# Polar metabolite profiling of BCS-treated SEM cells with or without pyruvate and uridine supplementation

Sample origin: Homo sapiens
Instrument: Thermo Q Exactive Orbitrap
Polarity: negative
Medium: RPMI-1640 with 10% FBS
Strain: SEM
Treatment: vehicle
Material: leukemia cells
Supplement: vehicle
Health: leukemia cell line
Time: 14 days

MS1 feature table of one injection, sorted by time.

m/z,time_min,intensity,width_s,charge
198.986,11.42,2.0e5,75,-
362.997,11.42,2.0e5,8,1
408.059,11.42,1.9e5,36,-
206.030,11.42,1.5e5,14,-
239.003,11.42,8.9e4,36,-
533.087,11.42,6.8e4,10,1
303.083,11.45,1.2e6,10,1
123.999,11.45,1.1e6,5,-
112.988,11.45,2.6e5,8,-
78.959,11.45,1.3e5,9,-
184.986,11.45,1.3e5,15,-
275.088,11.45,6.5e4,6,-
99.045,11.45,6.2e4,51,-
325.065,11.45,6.2e4,11,-
235.046,11.45,6.1e4,17,-
119.035,11.45,6.0e4,32,-
285.073,11.47,4.3e5,10,1
579.963,11.47,7.5e4,19,-
118.998,11.48,9.9e5,11,-
149.009,11.48,2.9e5,11,-
153.990,11.48,7.9e4,11,-
135.945,11.48,7.6e4,63,-
143.035,11.48,6.5e4,66,-
135.971,11.48,5.8e4,29,-
402.011,11.50,1.5e5,14,-
427.074,11.52,8.0e4,21,1
245.030,11.52,7.3e4,13,-
335.043,11.53,1.8e5,14,1
197.999,11.53,1.1e5,28,-
546.987,11.53,6.5e4,15,-
257.030,11.53,6.3e4,11,-
154.014,11.55,3.5e5,14,-
197.977,11.55,3.3e5,32,-
257.981,11.55,2.8e5,5,1
365.036,11.55,6.7e4,20,-
381.981,11.55,6.4e4,20,-
426.069,11.57,6.3e5,20,-
123.999,11.58,1.1e6,8,-
367.052,11.58,2.8e5,23,-
425.073,11.58,1.6e5,21,-
198.060,11.58,1.2e5,15,-
229.976,11.58,1.0e5,13,-
284.041,11.58,1.0e5,5,-
197.910,11.58,6.9e4,12,-
87.009,11.60,3.7e5,8,-
168.981,11.60,1.3e5,9,-
385.062,11.60,1.1e5,16,1
177.029,11.63,1.6e5,61,-
219.968,11.63,1.2e5,21,-
517.996,11.63,8.9e4,20,-
175.031,11.63,7.4e4,8,-
154.002,11.63,6.9e4,12,-
277.056,11.63,5.8e4,30,-
643.119,11.65,1.2e5,11,1
123.999,11.66,1.1e6,5,-
106.996,11.66,6.9e5,66,-
108.004,11.66,2.7e5,15,-
198.986,11.66,2.6e5,14,-
172.958,11.66,1.5e5,25,-
279.036,11.66,9.6e4,10,-
175.032,11.66,9.1e4,28,-
175.017,11.66,8.2e4,18,-
107.991,11.66,5.8e4,8,-
744.086,11.68,1.1e5,11,-
154.003,11.68,7.9e4,25,-
259.022,11.68,6.6e4,6,-
371.538,11.68,5.8e4,9,2
313.004,11.70,1.3e6,17,1
185.986,11.71,9.1e4,15,-
205.035,11.71,8.4e4,11,-
126.019,11.71,6.9e4,21,-
390.981,11.73,9.3e5,11,1
87.009,11.73,4.4e5,9,-
312.008,11.73,3.2e5,18,-
267.035,11.73,2.9e5,13,-
389.985,11.73,2.4e5,14,-
100.988,11.73,2.1e5,12,-
409.099,11.73,1.4e5,12,1
468.958,11.73,1.2e5,14,1
426.056,11.73,7.2e4,9,-
235.027,11.73,5.8e4,13,-
427.053,11.75,3.2e5,8,1
393.048,11.75,1.8e5,14,1
121.029,11.76,6.4e5,38,-
175.017,11.76,1.0e5,8,-
93.019,11.76,7.5e4,34,-
269.014,11.76,5.9e4,9,-
148.033,11.76,5.8e4,46,-
441.050,11.78,1.7e5,8,1
123.999,11.78,1.1e6,9,-
277.018,11.78,1.0e5,11,-
153.990,11.78,7.6e4,9,-
273.006,11.80,1.5e5,9,-
265.020,11.81,4.2e5,19,1
307.011,11.81,3.8e5,8,1
321.008,11.81,2.7e5,11,-
306.015,11.81,9.5e4,9,-
128.968,11.81,8.9e4,12,-
432.985,11.81,8.6e4,10,-
306.926,11.81,5.8e4,6,-
